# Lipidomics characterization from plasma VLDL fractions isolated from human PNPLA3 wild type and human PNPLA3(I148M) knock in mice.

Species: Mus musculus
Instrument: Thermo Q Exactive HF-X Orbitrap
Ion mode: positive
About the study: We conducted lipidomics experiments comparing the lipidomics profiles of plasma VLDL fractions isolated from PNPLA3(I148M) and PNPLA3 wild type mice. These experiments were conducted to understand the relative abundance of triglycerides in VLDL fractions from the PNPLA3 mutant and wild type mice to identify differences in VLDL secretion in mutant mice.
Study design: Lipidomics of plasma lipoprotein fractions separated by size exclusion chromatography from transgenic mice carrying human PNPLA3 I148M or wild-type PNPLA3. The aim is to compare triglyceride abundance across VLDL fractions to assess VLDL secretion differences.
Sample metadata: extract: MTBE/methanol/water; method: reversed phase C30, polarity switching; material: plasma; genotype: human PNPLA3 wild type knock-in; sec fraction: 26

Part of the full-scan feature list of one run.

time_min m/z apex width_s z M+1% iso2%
13.07 215.1254 3.2e5 12 - - -
13.07 281.1971 2.9e5 14 - - -
13.07 241.2022 2.8e5 12 - - -
13.07 221.1396 2.8e5 12 - - -
13.07 413.2662 2.8e5 13 - - -
13.07 770.6907 2.6e5 12 - - -
13.07 207.1240 2.4e5 14 - - -
13.07 255.1814 2.2e5 14 - - -
13.07 237.1342 2.1e5 11 - - -
13.07 237.0959 2.1e5 18 - - -
13.07 207.1602 2.1e5 13 - - -
13.07 294.1547 1.9e5 12 - - -
13.07 277.1406 1.8e5 10 - - -
13.07 339.3451 1.6e5 12 - - -
13.07 659.6031 1.6e5 11 - - -
13.07 311.1442 1.6e5 6 - - -
13.07 235.1301 1.6e5 11 - - -
13.09 327.2504 8.7e5 12 - - -
13.09 217.1046 6.7e5 10 - - -
13.09 337.1044 6.0e5 15 - - -
13.09 365.1360 4.3e5 10 - - -
13.09 739.5722 4.2e5 12 1 46 -
13.09 209.1397 4.1e5 12 - - -
13.09 759.6754 4.0e5 12 - - -
13.09 332.1491 3.7e5 84 - - -
13.09 743.6774 3.5e5 12 - - -
13.09 628.4995 3.0e5 68 - - -
13.09 722.5899 2.9e5 13 - - -
13.09 323.2984 2.5e5 17 - - -
13.09 224.1758 2.3e5 69 - - -
13.09 399.3082 2.0e5 18 - - -
13.09 261.1316 2.0e5 14 - - -
13.09 341.2662 1.9e5 10 - - -
13.09 345.1883 1.9e5 14 - - -
13.09 290.2337 1.9e5 6 - - -
13.09 323.1826 1.7e5 10 - - -
13.09 215.0791 1.6e5 7 - - -
13.10 679.5760 6.1e5 11 1 51 -
13.10 717.5884 5.5e5 11 1 52 -
13.10 371.2769 4.2e5 10 - - -
13.10 786.6829 3.3e5 14 - - -
13.10 362.1509 2.7e5 19 - - -
13.10 227.1754 2.2e5 16 - - -
13.10 453.3253 2.0e5 10 - - -
13.10 281.1220 2.0e5 13 - - -
13.10 244.1657 2.0e5 6 - - -
13.10 275.1235 2.0e5 11 - - -
13.10 271.2266 1.9e5 14 - - -
13.10 214.1299 1.8e5 12 - - -
13.10 302.3052 1.7e5 12 - - -
13.10 213.1098 1.5e5 8 - - -
13.11 240.1148 2.6e5 13 - - -
13.11 223.1917 2.2e5 11 - - -
13.11 364.3422 2.0e5 8 - - -
13.11 541.4511 1.7e5 12 - - -
13.11 244.1403 1.6e5 10 - - -
13.13 355.2819 2.8e5 14 - - -
13.13 360.1803 2.4e5 97 - - -
13.13 751.6344 1.7e5 9 - - -
13.14 791.6905 2.7e5 27 - - -
13.16 776.0980 4.2e5 11 - - -
13.16 315.1775 2.8e5 85 - - -
13.16 423.3454 1.7e5 8 - - -
13.17 720.5543 8.6e5 9 1 45 -
13.17 797.6505 6.9e5 9 1 54 -
13.17 753.4427 3.6e5 9 - - -
13.17 773.0889 3.5e5 8 - - -
13.17 512.3013 2.6e5 12 - - -
13.17 668.6180 2.1e5 48 - - -
13.17 213.0982 1.9e5 11 - - -
13.19 751.5997 8.9e5 9 - - -
13.19 774.5909 7.8e5 22 - - -
13.19 843.5828 3.1e5 16 - - -
13.19 315.1225 1.7e5 14 - - -
13.20 753.2401 5.0e5 9 2 94 -
13.20 925.5141 3.0e5 6 - - -
13.20 756.5591 1.8e5 10 - - -
13.22 931.5288 3.4e5 9 - - -
13.22 319.1724 3.0e5 22 - - -
13.22 891.6548 2.9e5 11 - - -
13.22 208.0394 2.9e5 202 - - -
13.22 396.2836 2.3e5 11 - - -
13.22 279.0933 2.0e5 60 - - -
13.23 788.5985 4.2e5 8 - - -
13.23 754.0079 3.7e5 5 - - -
13.23 703.6577 3.0e5 10 - - -
13.23 226.1430 2.9e5 8 - - -
13.23 226.1489 2.2e5 8 - - -
13.23 384.3473 1.7e5 61 - - -
13.25 224.8744 3.0e5 11 - - -
13.25 688.5200 2.6e5 26 - - -
13.25 753.4641 2.4e5 6 - - -
13.25 336.3259 2.4e5 20 - - -
13.25 270.2427 1.7e5 49 - - -
13.26 684.6125 2.6e5 28 - - -
13.26 231.1451 2.5e5 54 - - -
13.28 780.0884 3.9e5 9 2 95 -
13.28 265.0907 1.9e5 39 - - -
13.28 204.1174 1.8e5 39 - - -
13.28 411.7701 1.7e5 10 - - -
13.28 203.1503 1.6e5 12 - - -
13.29 784.6706 4.5e5 9 1 71 -
13.29 761.6879 3.3e5 30 1 64 -
13.29 791.0814 2.8e5 6 - - -
13.29 784.6533 2.2e5 10 - - -
13.29 828.6220 1.8e5 6 - - -
13.29 455.3775 1.6e5 39 - - -
13.29 840.5903 1.6e5 5 - - -
13.31 723.5232 6.0e5 5 - - -
13.31 726.4635 3.9e5 5 - - -
13.31 830.5661 3.8e5 12 1 60 -
13.31 659.5138 2.7e5 56 - - -
13.31 522.5080 2.5e5 66 - - -
13.31 875.7573 2.4e5 12 - - -
13.31 770.5104 2.4e5 8 - - -
13.31 844.5867 2.3e5 5 - - -
13.32 284.2947 4.0e5 73 - - -
13.32 713.6555 2.7e5 12 - - -
13.32 243.1452 2.6e5 66 - - -
13.32 388.2541 2.4e5 97 - - -
13.32 203.1390 2.3e5 71 - - -
13.33 730.6635 3.5e5 10 1 33 -
13.33 637.6251 1.7e5 26 - - -
13.33 309.1671 1.6e5 11 - - -
13.35 408.3086 6.4e5 49 - - -
13.35 517.2565 2.3e5 32 - - -
13.35 374.3029 2.1e5 46 - - -
13.35 308.2432 1.8e5 41 - - -
13.35 311.1827 1.6e5 49 - - -
13.37 705.5910 3.2e5 42 1 46 -
13.37 725.6884 3.1e5 13 - - -
13.37 253.1408 3.0e5 72 - - -
13.37 350.2665 2.9e5 47 - - -
13.37 267.1814 2.7e5 55 - - -
13.37 406.3293 2.5e5 46 - - -
13.37 775.6955 2.3e5 11 - - -
13.37 265.1658 1.9e5 42 - - -
13.37 301.1621 1.8e5 37 - - -
13.37 751.6341 1.8e5 26 - - -
13.37 788.5569 1.6e5 9 - - -
13.37 415.2115 1.6e5 41 - - -
13.38 774.5452 8.9e5 9 1 35 26
13.38 739.5727 4.8e5 21 - - -
13.38 759.6727 4.1e5 14 - - -
13.38 364.3422 2.1e5 50 - - -
13.38 266.1475 1.6e5 44 - - -
13.39 679.5758 6.8e5 46 - - -
13.39 208.1194 5.5e5 64 - - -
13.39 863.5648 4.4e5 7 1 40 -
13.39 743.6772 2.8e5 19 - - -
13.39 770.6900 2.8e5 13 - - -
13.39 253.1273 2.8e5 47 - - -
13.39 814.7161 2.5e5 11 1 58 -
13.39 267.2180 2.2e5 44 - - -
13.39 859.7610 1.7e5 12 - - -
13.39 313.1168 1.6e5 35 - - -
13.39 309.2279 1.5e5 44 - - -
13.41 603.5345 5.2e5 7 1 54 -
13.41 722.5900 3.2e5 46 - - -
13.41 255.1816 2.4e5 46 - - -
13.41 213.0870 2.3e5 42 - - -
13.41 277.1406 2.2e5 46 - - -
13.41 244.1657 2.1e5 46 - - -
13.41 885.5486 2.0e5 4 - - -
13.41 221.1760 1.9e5 59 - - -
13.41 251.2230 1.7e5 29 - - -
13.41 778.5394 1.5e5 4 - - -
13.41 1072.3097 1.5e5 3 - - -
13.42 682.5411 5.8e5 7 1 42 -
13.42 744.6736 2.2e5 40 - - -
13.42 726.6925 1.5e5 13 - - -
13.44 223.1184 2.2e5 49 - - -
13.44 269.1606 1.6e5 38 - - -
13.44 267.1570 1.6e5 45 - - -
13.44 297.2035 1.5e5 43 - - -
13.44 213.1710 1.5e5 41 - - -
13.47 310.2352 2.4e5 49 - - -
13.47 254.0941 2.3e5 72 - - -
13.48 822.6012 7.8e5 14 1 49 -
13.48 721.5869 6.1e5 41 - - -
13.48 281.1971 3.1e5 77 - - -
13.48 230.2479 2.4e5 69 - - -
13.48 243.1564 2.2e5 47 - - -
13.48 425.3665 1.9e5 51 - - -
13.48 257.1608 1.7e5 38 - - -
13.48 761.6734 1.7e5 22 - - -
13.50 807.6377 7.7e5 9 1 53 -
13.50 716.5538 1.9e5 68 - - -
13.50 363.3105 1.8e5 44 - - -
13.51 263.1250 2.2e5 50 - - -
13.51 818.5663 2.2e5 12 - - -
13.51 219.1451 1.7e5 40 - - -
13.51 281.1722 1.5e5 28 - - -
13.53 733.5493 3.6e5 9 1 44 -
13.53 233.0785 3.0e5 43 - - -
13.54 710.5613 3.7e5 8 - - -
13.54 469.3933 1.8e5 61 - - -
13.54 279.1815 1.7e5 46 - - -
13.54 570.5475 1.6e5 6 - - -
13.56 521.5047 5.8e5 55 - - -
